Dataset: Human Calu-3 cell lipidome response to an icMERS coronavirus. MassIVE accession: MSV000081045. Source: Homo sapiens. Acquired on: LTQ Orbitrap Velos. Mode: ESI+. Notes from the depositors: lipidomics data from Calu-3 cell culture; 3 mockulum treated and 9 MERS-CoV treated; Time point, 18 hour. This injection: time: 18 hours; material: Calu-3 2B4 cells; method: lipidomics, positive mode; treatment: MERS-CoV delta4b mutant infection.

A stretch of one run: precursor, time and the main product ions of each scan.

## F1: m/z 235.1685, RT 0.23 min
107.0816 / 371; 151.0721 / 285; 154.0196 / 274; 168.9796 / 233; 169.9474 / 213; 175.2067 / 285; 178.9373 / 775; 179.8675 / 359; 188.0628 / 282; 191.8571 / 252; 194.1100 / 282; 202.9792 / 279; 206.9793 / 256; 213.7757 / 236; 216.2281 / 295; 217.0698 / 999; 221.9474 / 288; 225.2472 / 324

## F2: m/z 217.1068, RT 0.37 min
73.0972 / 70; 82.9815 / 221; 95.0917 / 169; 99.0608 / 241; 107.0860 / 144; 113.9120 / 162; 121.0905 / 301; 133.0521 / 145; 149.1510 / 114; 154.9698 / 687; 157.0219 / 479; 158.1016 / 233; 171.8453 / 124; 173.2052 / 999; 188.0034 / 110; 199.1629 / 937; 199.9525 / 222

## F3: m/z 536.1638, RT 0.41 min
147.0650 / 195; 149.0448 / 604; 221.0842 / 97; 244.2001 / 70; 245.7282 / 51; 281.0510 / 999; 296.0176 / 57; 299.0620 / 574; 316.7238 / 52; 326.9632 / 226; 334.1244 / 54; 339.6982 / 66; 341.0167 / 127; 344.9770 / 184; 359.7168 / 62; 415.0400 / 156

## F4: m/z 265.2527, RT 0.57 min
81.0019 / 66; 94.9725 / 46; 97.0569 / 67; 99.1215 / 69; 111.0827 / 43; 149.0565 / 66; 151.1996 / 208; 155.1899 / 49; 163.2029 / 86; 191.1577 / 53; 206.1578 / 703; 207.0916 / 154; 209.2007 / 68; 211.1302 / 52; 229.9147 / 56; 242.0087 / 50; 247.2693 / 999; 248.2133 / 40

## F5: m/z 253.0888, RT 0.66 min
59.0348 / 85; 88.9391 / 53; 109.1147 / 66; 125.1067 / 152; 127.0654 / 73; 135.1357 / 75; 161.1383 / 79; 175.1327 / 79; 177.0577 / 95; 192.9596 / 161; 194.1756 / 185; 207.2587 / 346; 209.1615 / 123; 217.1495 / 220; 221.2200 / 53; 234.1017 / 249; 235.1348 / 999; 236.0263 / 127

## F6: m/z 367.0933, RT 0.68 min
123.0485 / 221; 191.1649 / 258; 195.1512 / 85; 225.0922 / 276; 233.1068 / 85; 265.0472 / 280; 269.0394 / 92; 271.2668 / 91; 279.1719 / 101; 284.3068 / 264; 285.1178 / 155; 307.0060 / 555; 307.9660 / 216; 309.0429 / 999; 313.2280 / 176; 337.1158 / 87; 340.0265 / 389; 349.2999 / 184

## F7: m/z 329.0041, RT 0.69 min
96.9803 / 22; 98.9243 / 34; 113.1173 / 25; 123.0240 / 78; 174.9857 / 95; 176.9123 / 80; 220.0973 / 37; 251.0271 / 749; 252.9119 / 999; 255.1117 / 136; 266.1893 / 34; 269.0373 / 68; 281.1011 / 39; 282.9760 / 68; 311.0001 / 161

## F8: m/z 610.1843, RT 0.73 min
100.9804 / 47; 149.0442 / 100; 221.0833 / 195; 234.8405 / 56; 281.0509 / 141; 341.1562 / 54; 355.0695 / 999; 415.0353 / 65; 451.8766 / 53; 463.4823 / 57; 467.4563 / 57

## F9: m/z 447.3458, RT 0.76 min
98.9997 / 241; 141.0673 / 999; 142.1058 / 82; 172.1034 / 80; 286.7266 / 74; 289.1382 / 854; 307.0774 / 508; 328.8937 / 73; 349.3109 / 183; 369.0763 / 87; 375.0978 / 137; 377.0947 / 119; 386.9053 / 198; 388.9939 / 140; 423.6874 / 77; 425.1538 / 173; 428.6938 / 171; 431.1116 / 943

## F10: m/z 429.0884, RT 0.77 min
209.0490 / 95; 253.1186 / 85; 269.2161 / 82; 270.3018 / 65; 271.2980 / 46; 284.7891 / 132; 289.1607 / 36; 298.2714 / 39; 302.3538 / 117; 318.9759 / 864; 319.9888 / 69; 341.1869 / 999; 359.1336 / 151; 385.3672 / 41; 392.4066 / 43; 402.1159 / 39; 411.2393 / 170; 412.3504 / 75

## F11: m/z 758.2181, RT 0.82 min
184.0343 / 46; 221.0874 / 116; 280.9890 / 999; 299.1148 / 170; 302.0505 / 43; 341.2278 / 121; 355.2261 / 93; 359.2293 / 32; 415.0074 / 262; 429.1660 / 332; 445.1721 / 59; 503.1909 / 417; 670.8524 / 172; 709.4044 / 27; 739.5214 / 222; 740.8221 / 46

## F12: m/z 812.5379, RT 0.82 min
207.9882 / 358; 361.4418 / 34; 499.5262 / 35; 605.6950 / 292; 610.9424 / 31; 613.8895 / 37; 627.6358 / 999; 628.3555 / 50; 657.0804 / 30; 682.5327 / 28; 725.5974 / 274; 727.0677 / 97; 728.1426 / 40; 733.1317 / 36; 790.9477 / 40

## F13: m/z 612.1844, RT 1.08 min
221.0534 / 112; 222.1760 / 63; 266.1847 / 52; 341.2467 / 31; 355.1407 / 225; 356.1614 / 115; 357.1431 / 999; 373.2220 / 108; 403.0050 / 67; 437.0806 / 43; 469.2552 / 32; 489.0950 / 95; 552.0907 / 92; 575.3297 / 66; 586.9685 / 165; 593.8748 / 23; 595.2779 / 149

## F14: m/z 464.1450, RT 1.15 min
134.1281 / 33; 150.0360 / 41; 270.1869 / 70; 293.1187 / 41; 343.0269 / 64; 386.2947 / 36; 400.7881 / 39; 405.0452 / 162; 419.2978 / 56; 420.0598 / 32; 421.0334 / 42; 428.0270 / 31; 435.7685 / 159; 446.1354 / 203; 447.1360 / 999

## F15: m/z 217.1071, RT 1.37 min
111.0329 / 94; 128.9492 / 70; 133.0822 / 59; 155.0153 / 512; 172.9412 / 999; 199.1059 / 917; 199.9776 / 124

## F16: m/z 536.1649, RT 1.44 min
114.8981 / 51; 141.9294 / 57; 147.0657 / 163; 149.0445 / 378; 159.1978 / 51; 208.8518 / 51; 221.0847 / 113; 223.0637 / 109; 258.3067 / 59; 281.0511 / 999; 299.0617 / 547; 301.6978 / 57; 326.9666 / 142; 341.0207 / 138; 344.9755 / 148; 359.0272 / 90; 415.0359 / 512; 435.0439 / 52

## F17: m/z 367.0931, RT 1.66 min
122.9165 / 230; 185.0102 / 54; 189.1597 / 52; 227.0858 / 64; 281.1831 / 124; 289.1997 / 90; 305.3608 / 178; 307.3384 / 156; 309.1125 / 999; 321.3461 / 75; 322.3153 / 141; 323.3885 / 43; 325.1389 / 168; 326.9258 / 72; 331.2885 / 115; 340.1320 / 344; 349.2371 / 644; 350.1985 / 65

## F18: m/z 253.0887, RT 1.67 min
119.0971 / 46; 140.9004 / 239; 171.1955 / 87; 175.0689 / 229; 176.9843 / 147; 195.1227 / 68; 207.2028 / 207; 210.9081 / 75; 212.0007 / 189; 217.2711 / 318; 224.7697 / 37; 235.2321 / 999; 236.2500 / 112; 237.2022 / 198

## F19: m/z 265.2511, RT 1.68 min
59.0740 / 35; 81.1039 / 37; 95.1327 / 136; 97.0723 / 105; 111.0751 / 32; 123.1172 / 23; 137.1621 / 100; 149.1850 / 65; 155.1953 / 42; 205.2443 / 130; 206.1590 / 811; 207.8076 / 37; 209.2433 / 72; 210.9899 / 36; 224.0815 / 80; 230.1122 / 33; 247.2574 / 999; 248.2008 / 122

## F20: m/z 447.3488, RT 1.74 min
85.0835 / 232; 141.0643 / 861; 163.1504 / 63; 183.2350 / 65; 287.1093 / 123; 289.1532 / 999; 307.1028 / 188; 341.2370 / 128; 342.3059 / 106; 343.2449 / 157; 350.2806 / 73; 386.9785 / 103; 389.8870 / 111; 391.3422 / 97; 403.3611 / 87; 429.0333 / 230; 430.4299 / 123; 431.2538 / 736

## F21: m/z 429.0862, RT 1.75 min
130.1387 / 60; 269.2873 / 77; 270.2318 / 208; 287.2484 / 79; 300.8347 / 63; 318.9911 / 920; 319.9030 / 71; 338.3423 / 42; 340.1044 / 180; 341.0661 / 999; 343.1263 / 174; 359.1240 / 150; 365.2772 / 68; 369.2183 / 163; 383.4115 / 49; 393.3493 / 79; 403.0897 / 57; 410.7639 / 89

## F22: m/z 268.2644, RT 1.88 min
111.0522 / 59; 135.0499 / 143; 137.0384 / 51; 155.9308 / 47; 186.9959 / 79; 205.2465 / 253; 223.9709 / 192; 233.1963 / 999; 250.2144 / 399; 251.1678 / 925

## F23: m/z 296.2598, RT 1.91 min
88.0756 / 54; 134.9800 / 56; 149.0105 / 69; 155.0832 / 41; 163.1337 / 56; 184.1280 / 45; 195.1210 / 42; 198.0509 / 89; 206.0986 / 39; 224.1529 / 126; 239.2036 / 61; 243.2584 / 49; 250.2115 / 118; 260.0847 / 47; 261.2897 / 122; 269.8504 / 45; 278.2917 / 217; 279.1877 / 999

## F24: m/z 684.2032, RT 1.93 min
341.0874 / 125; 355.1844 / 117; 371.1867 / 52; 429.1016 / 999; 499.7999 / 170; 554.1946 / 36; 613.0401 / 26; 666.7845 / 125

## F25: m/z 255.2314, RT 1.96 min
113.0283 / 27; 128.0400 / 28; 137.1748 / 59; 157.1665 / 21; 171.2189 / 41; 192.2440 / 52; 201.0912 / 92; 209.1959 / 28; 220.2566 / 390; 225.2089 / 21; 229.0072 / 36; 237.2506 / 999

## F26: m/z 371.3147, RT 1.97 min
129.0570 / 230; 139.0661 / 60; 147.0997 / 260; 183.0641 / 50; 195.1369 / 68; 253.0909 / 40; 259.1826 / 999; 289.0173 / 26; 310.8939 / 82; 326.1842 / 27; 327.0829 / 104; 329.1508 / 31; 344.9016 / 24; 353.0705 / 327; 353.6749 / 70; 355.1905 / 566

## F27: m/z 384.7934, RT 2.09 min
85.0506 / 39; 109.0606 / 58; 176.9996 / 48; 219.1992 / 60; 225.0957 / 41; 230.9604 / 212; 255.0722 / 137; 256.9440 / 32; 324.9969 / 64; 326.7736 / 96; 340.0380 / 42; 341.1086 / 177; 341.8718 / 105; 343.1310 / 70; 343.9362 / 91; 366.6541 / 574; 367.3641 / 999; 368.3460 / 66

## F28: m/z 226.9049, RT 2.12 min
95.0980 / 151; 115.0471 / 73; 137.0954 / 38; 145.0144 / 30; 153.1549 / 47; 163.1193 / 53; 167.0361 / 93; 169.1231 / 126; 173.0574 / 58; 181.1697 / 114; 185.1407 / 164; 191.2243 / 250; 197.2435 / 86; 209.2078 / 999; 210.2559 / 50

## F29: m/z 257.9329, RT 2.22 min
180.9240 / 231; 257.9325 / 999

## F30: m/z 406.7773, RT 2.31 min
129.8382 / 107; 183.1770 / 325; 211.1396 / 71; 237.1804 / 234; 245.1655 / 312; 246.9710 / 311; 249.1450 / 338; 278.9042 / 412; 308.9163 / 114; 320.9307 / 184; 322.8683 / 999; 333.1783 / 235; 347.9363 / 317; 349.1710 / 260; 361.7870 / 224; 363.0259 / 279; 377.0593 / 178; 389.3680 / 728

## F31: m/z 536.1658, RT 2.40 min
99.0097 / 56; 119.0444 / 58; 147.0656 / 145; 149.0448 / 460; 193.8243 / 89; 201.8777 / 59; 221.0849 / 123; 223.0615 / 120; 257.8126 / 62; 281.0507 / 999; 299.0610 / 596; 325.6591 / 56; 326.9669 / 114; 341.0162 / 112; 344.9784 / 147; 359.0221 / 83; 415.0363 / 496; 531.3137 / 76

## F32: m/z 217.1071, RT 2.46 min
128.9454 / 278; 143.0205 / 30; 155.0413 / 999; 158.0067 / 87; 173.0821 / 598; 189.0086 / 101; 199.0157 / 846; 199.8993 / 64

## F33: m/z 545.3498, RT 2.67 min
267.1259 / 70; 327.0728 / 77; 338.0557 / 82; 353.3803 / 104; 425.3696 / 176; 442.9742 / 130; 459.8671 / 75; 482.3569 / 78; 486.8701 / 368; 487.7772 / 80; 489.0691 / 66; 509.2625 / 80; 519.5010 / 82; 523.3137 / 109; 527.5034 / 999; 528.3325 / 447; 536.1078 / 227; 536.9218 / 430

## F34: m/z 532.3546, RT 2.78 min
431.4973 / 888; 432.3653 / 218; 486.9792 / 250; 487.5919 / 999; 488.2011 / 544; 489.1921 / 37

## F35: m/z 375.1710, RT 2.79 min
263.0464 / 458; 319.1088 / 999; 375.1717 / 584

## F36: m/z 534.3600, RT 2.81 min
104.8652 / 28; 161.0112 / 26; 205.7805 / 28; 263.0288 / 39; 320.1128 / 53; 333.8717 / 27; 356.2571 / 28; 375.1337 / 37; 375.1718 / 130; 376.1754 / 679; 377.1783 / 999; 432.2376 / 448; 433.2408 / 913; 444.1663 / 32; 488.2971 / 80; 489.3033 / 438; 508.9651 / 31; 534.3599 / 83

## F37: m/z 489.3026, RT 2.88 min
319.1077 / 40; 320.1123 / 159; 321.1147 / 153; 375.1736 / 80; 376.1750 / 644; 377.1778 / 999; 432.2361 / 39; 433.2401 / 166

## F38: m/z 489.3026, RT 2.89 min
376.1953 / 77; 377.2059 / 130; 431.2350 / 26; 432.3147 / 336; 433.2727 / 999

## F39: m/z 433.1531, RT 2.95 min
215.0599 / 32; 222.9563 / 39; 244.9223 / 39; 279.0609 / 120; 321.0076 / 138; 335.2702 / 44; 375.2106 / 28; 376.2045 / 274; 377.1514 / 999; 415.2668 / 114; 416.2878 / 179

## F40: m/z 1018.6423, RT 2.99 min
329.1877 / 175; 406.2498 / 192; 500.5219 / 202; 537.3696 / 160; 570.4214 / 490; 571.2060 / 188; 571.8641 / 203; 736.7813 / 196; 836.0035 / 490; 856.7269 / 276; 898.2170 / 296; 919.6266 / 343; 962.6371 / 174; 973.9797 / 457; 983.7601 / 423; 987.1719 / 174; 1000.9695 / 367; 1001.8562 / 999

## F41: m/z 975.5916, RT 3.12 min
263.0098 / 103; 264.0141 / 59; 319.0832 / 148; 320.1176 / 136; 321.0421 / 35; 375.1589 / 584; 376.1717 / 567; 377.1441 / 200; 431.2619 / 334; 432.2407 / 481; 433.2642 / 164; 487.2884 / 665; 488.3267 / 999; 489.3397 / 617

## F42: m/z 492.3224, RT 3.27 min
381.2104 / 29; 436.3111 / 127; 437.2817 / 999

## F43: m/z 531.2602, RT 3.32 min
195.0924 / 40; 221.2210 / 38; 239.1631 / 50; 269.1487 / 48; 367.0848 / 44; 415.1759 / 41; 425.4878 / 83; 439.4188 / 35; 443.3498 / 120; 448.9218 / 57; 457.2757 / 97; 473.0179 / 999; 485.9697 / 71; 487.1051 / 590; 496.2626 / 114; 513.3878 / 213

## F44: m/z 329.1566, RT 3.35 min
95.0517 / 39; 122.9916 / 101; 137.0488 / 272; 139.0151 / 70; 181.0097 / 249; 183.0966 / 229; 195.0593 / 216; 197.0069 / 518; 211.1536 / 75; 237.0803 / 104; 239.0244 / 39; 247.0377 / 39; 251.0515 / 94; 252.9910 / 165; 255.0775 / 999; 269.2029 / 191; 284.2892 / 45; 311.2959 / 78

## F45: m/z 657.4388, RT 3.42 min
153.0891 / 23; 171.0200 / 999; 369.2390 / 32; 370.1807 / 39; 439.1339 / 23; 531.4517 / 56; 544.3890 / 46; 545.1964 / 41; 575.0688 / 30; 599.5038 / 29; 600.3649 / 83; 601.3866 / 667; 613.0444 / 25; 625.2836 / 107; 637.3053 / 94; 637.9372 / 39; 638.9990 / 67

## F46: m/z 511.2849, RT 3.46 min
311.3876 / 365; 329.3663 / 262; 379.3455 / 209; 392.3340 / 98; 449.0247 / 103; 453.3867 / 309; 454.4370 / 340; 455.2349 / 135; 477.1417 / 145; 478.2430 / 140; 479.1240 / 211; 491.1791 / 114; 491.9570 / 290; 493.2556 / 999; 494.3641 / 202; 495.0946 / 109; 496.0237 / 165; 501.5929 / 250

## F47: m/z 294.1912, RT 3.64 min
101.0219 / 200; 119.0809 / 72; 123.0221 / 322; 206.1917 / 95; 213.0262 / 46; 220.1371 / 32; 249.1171 / 131; 252.2655 / 214; 266.2285 / 113; 276.2661 / 999

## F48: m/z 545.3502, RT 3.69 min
180.9247 / 132; 297.2644 / 151; 357.2073 / 80; 386.9286 / 105; 399.2588 / 155; 427.0571 / 37; 441.3076 / 101; 448.0085 / 144; 455.1053 / 108; 468.8421 / 49; 501.2564 / 375; 516.6030 / 199; 523.8430 / 117; 527.1992 / 999; 528.1616 / 597; 536.6689 / 577

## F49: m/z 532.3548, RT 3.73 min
133.0856 / 80; 186.2190 / 27; 188.1032 / 25; 240.8990 / 24; 242.8719 / 28; 284.1904 / 25; 297.8181 / 25; 330.9355 / 26; 358.8242 / 25; 375.1719 / 477; 376.1751 / 999; 423.1974 / 26; 431.2335 / 220; 432.2377 / 945; 448.0119 / 24; 488.3003 / 387; 498.5950 / 26; 507.8734 / 27

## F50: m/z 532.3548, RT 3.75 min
431.3437 / 65; 432.3150 / 218; 487.4086 / 125; 488.3627 / 999; 516.3718 / 44; 524.8212 / 83; 525.5190 / 45

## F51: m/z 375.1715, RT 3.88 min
263.0465 / 470; 319.1089 / 999; 375.1715 / 559

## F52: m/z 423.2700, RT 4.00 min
155.1617 / 142; 169.0929 / 186; 185.1379 / 96; 195.0073 / 88; 207.1926 / 128; 213.1621 / 108; 247.0968 / 88; 254.0972 / 103; 284.0618 / 101; 293.0860 / 185; 329.2858 / 100; 342.2852 / 220; 347.2902 / 941; 363.2929 / 288; 365.2251 / 818; 405.3207 / 999; 406.1663 / 346; 414.9398 / 666

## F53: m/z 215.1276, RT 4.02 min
55.9320 / 75; 95.0689 / 102; 97.0765 / 999; 99.0824 / 168; 101.0748 / 57; 115.0460 / 48; 116.0439 / 73; 121.0597 / 97; 123.0233 / 463; 137.0519 / 68; 138.1775 / 355; 155.1341 / 356; 157.1205 / 64; 159.0825 / 82; 182.0529 / 85; 187.1639 / 71; 197.1109 / 275; 198.2285 / 224

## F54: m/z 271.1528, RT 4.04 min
97.0294 / 95; 113.0104 / 393; 123.1282 / 85; 136.9602 / 193; 138.0728 / 95; 138.9905 / 314; 140.1547 / 84; 156.0449 / 468; 171.1199 / 277; 181.1956 / 410; 183.0003 / 149; 193.1545 / 99; 197.0241 / 999; 213.0526 / 116; 225.1867 / 385; 253.1280 / 720; 254.2538 / 563; 256.2787 / 127

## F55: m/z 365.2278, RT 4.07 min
174.1431 / 711; 195.1977 / 124; 232.2138 / 143; 263.1338 / 157; 275.3056 / 135; 277.2167 / 131; 290.3436 / 124; 291.1668 / 150; 302.3225 / 195; 305.2916 / 233; 307.1838 / 269; 312.2310 / 132; 320.3266 / 125; 323.1121 / 159; 333.3209 / 120; 347.3884 / 999; 348.2379 / 160; 356.2663 / 332

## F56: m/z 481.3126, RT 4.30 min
123.1089 / 64; 157.0806 / 226; 165.0861 / 33; 215.1485 / 80; 279.2343 / 48; 353.2244 / 33; 369.3113 / 199; 387.3444 / 210; 403.7962 / 35; 405.2260 / 683; 407.3809 / 38; 421.7682 / 36; 423.4063 / 414; 447.3648 / 33; 463.4062 / 176; 464.6580 / 313; 472.8214 / 999; 473.4417 / 422

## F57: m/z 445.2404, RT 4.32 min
136.9739 / 125; 181.1065 / 327; 183.0210 / 96; 195.0965 / 559; 197.1700 / 65; 239.1532 / 71; 253.1727 / 518; 255.1289 / 136; 311.1841 / 244; 313.1884 / 662; 325.2765 / 71; 327.3532 / 71; 367.3666 / 64; 371.2403 / 999; 385.2877 / 664; 427.4700 / 56; 428.2904 / 58; 429.1439 / 545

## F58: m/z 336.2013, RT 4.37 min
115.0792 / 125; 123.0074 / 215; 135.1156 / 83; 140.9781 / 87; 160.1312 / 87; 171.2057 / 89; 204.1628 / 189; 209.0192 / 86; 215.1900 / 98; 237.1927 / 88; 251.2730 / 85; 264.0247 / 123; 283.1770 / 140; 291.2772 / 357; 301.2372 / 175; 305.3572 / 192; 318.2546 / 999; 319.2071 / 868

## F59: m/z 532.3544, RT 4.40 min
319.1088 / 44; 375.1718 / 999; 431.2340 / 914; 487.2968 / 323; 532.3542 / 54

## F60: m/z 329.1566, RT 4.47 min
122.9468 / 102; 124.9763 / 28; 136.9626 / 208; 137.9317 / 56; 138.9957 / 39; 181.0728 / 185; 183.0043 / 189; 195.0546 / 204; 197.0432 / 505; 211.1230 / 45; 237.1567 / 37; 239.1530 / 38; 251.0935 / 47; 253.0012 / 133; 255.1052 / 999; 269.1745 / 195; 311.1939 / 98

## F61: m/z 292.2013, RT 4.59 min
115.0479 / 67; 142.9836 / 216; 156.0522 / 51; 165.0679 / 49; 170.1106 / 165; 173.1198 / 61; 182.2238 / 94; 192.2121 / 58; 209.1383 / 221; 215.0465 / 68; 229.1122 / 53; 233.1823 / 87; 234.2380 / 59; 236.1433 / 51; 247.1923 / 62; 257.2654 / 682; 274.2095 / 682; 275.1619 / 999

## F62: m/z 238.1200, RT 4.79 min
156.0553 / 999; 157.1686 / 22; 161.0550 / 29; 178.0951 / 22; 180.0917 / 247; 185.0787 / 28; 203.1310 / 72; 220.1063 / 185; 221.0518 / 284

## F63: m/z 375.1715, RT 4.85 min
263.0466 / 444; 319.1090 / 999; 375.1719 / 560

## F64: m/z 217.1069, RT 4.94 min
84.9978 / 44; 89.0439 / 38; 133.1182 / 130; 142.0394 / 48; 145.0740 / 76; 147.0989 / 46; 155.0625 / 375; 158.0851 / 44; 159.1337 / 192; 161.0453 / 954; 171.1346 / 73; 173.1125 / 456; 175.1303 / 379; 185.1913 / 63; 187.1460 / 58; 189.1335 / 764; 199.1399 / 999; 200.1530 / 780

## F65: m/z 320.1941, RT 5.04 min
97.1049 / 106; 98.9692 / 69; 115.0808 / 52; 123.0178 / 108; 127.0447 / 53; 157.1167 / 74; 167.1708 / 50; 179.1785 / 53; 181.2057 / 54; 185.0461 / 92; 227.1170 / 122; 245.2170 / 97; 262.3242 / 60; 263.1472 / 247; 264.0999 / 642; 275.1348 / 64; 285.2735 / 297; 303.2098 / 999

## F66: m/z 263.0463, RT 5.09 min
113.1104 / 33; 121.1309 / 31; 123.0634 / 132; 125.1350 / 32; 139.0738 / 46; 155.0548 / 30; 185.1638 / 37; 186.0923 / 37; 187.1111 / 44; 189.2271 / 30; 203.1472 / 156; 205.0732 / 173; 207.2137 / 56; 221.2485 / 56; 227.1572 / 84; 235.2280 / 48; 245.1683 / 999; 246.2478 / 52

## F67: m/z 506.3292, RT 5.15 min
111.1431 / 40; 147.0557 / 52; 235.7721 / 34; 246.3071 / 31; 257.9417 / 34; 340.3319 / 41; 375.1733 / 63; 376.1757 / 390; 377.1781 / 688; 432.2386 / 259; 433.2409 / 999; 489.3037 / 600

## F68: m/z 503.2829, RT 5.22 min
137.0576 / 107; 139.0730 / 125; 179.1044 / 92; 181.0837 / 359; 195.0992 / 867; 197.1145 / 189; 239.1252 / 440; 253.1410 / 999; 255.1564 / 152; 297.1670 / 336; 311.1831 / 949; 313.1972 / 134; 355.2097 / 175; 369.2245 / 347; 371.2109 / 322; 429.2455 / 628; 443.2980 / 418; 503.2777 / 836

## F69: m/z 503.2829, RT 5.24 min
181.0704 / 82; 195.0143 / 464; 197.0888 / 78; 235.1946 / 58; 239.0872 / 151; 253.1042 / 484; 255.0796 / 89; 297.2173 / 102; 311.1453 / 531; 325.2420 / 77; 365.3386 / 77; 369.2062 / 406; 371.1907 / 453; 383.3447 / 81; 415.2525 / 59; 429.2263 / 999; 443.2792 / 361; 485.2681 / 65

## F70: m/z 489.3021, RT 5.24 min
127.9613 / 23; 219.1929 / 22; 234.1388 / 23; 287.3527 / 25; 298.0071 / 23; 319.1088 / 48; 320.1129 / 178; 321.1151 / 178; 375.1710 / 86; 376.1749 / 643; 377.1780 / 999; 391.7392 / 21; 429.2838 / 35; 432.2323 / 41; 433.2395 / 146

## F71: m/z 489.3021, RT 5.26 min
376.2518 / 75; 377.2406 / 125; 431.3324 / 53; 432.3198 / 280; 433.3248 / 999

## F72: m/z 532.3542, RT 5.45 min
319.1076 / 38; 320.1127 / 26; 375.1718 / 508; 376.1749 / 999; 431.2338 / 259; 432.2373 / 951; 487.2979 / 45; 488.3004 / 374

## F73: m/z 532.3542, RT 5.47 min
431.3220 / 72; 432.3146 / 230; 487.4781 / 142; 488.3782 / 999

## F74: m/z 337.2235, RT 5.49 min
279.1571 / 27; 292.2020 / 999
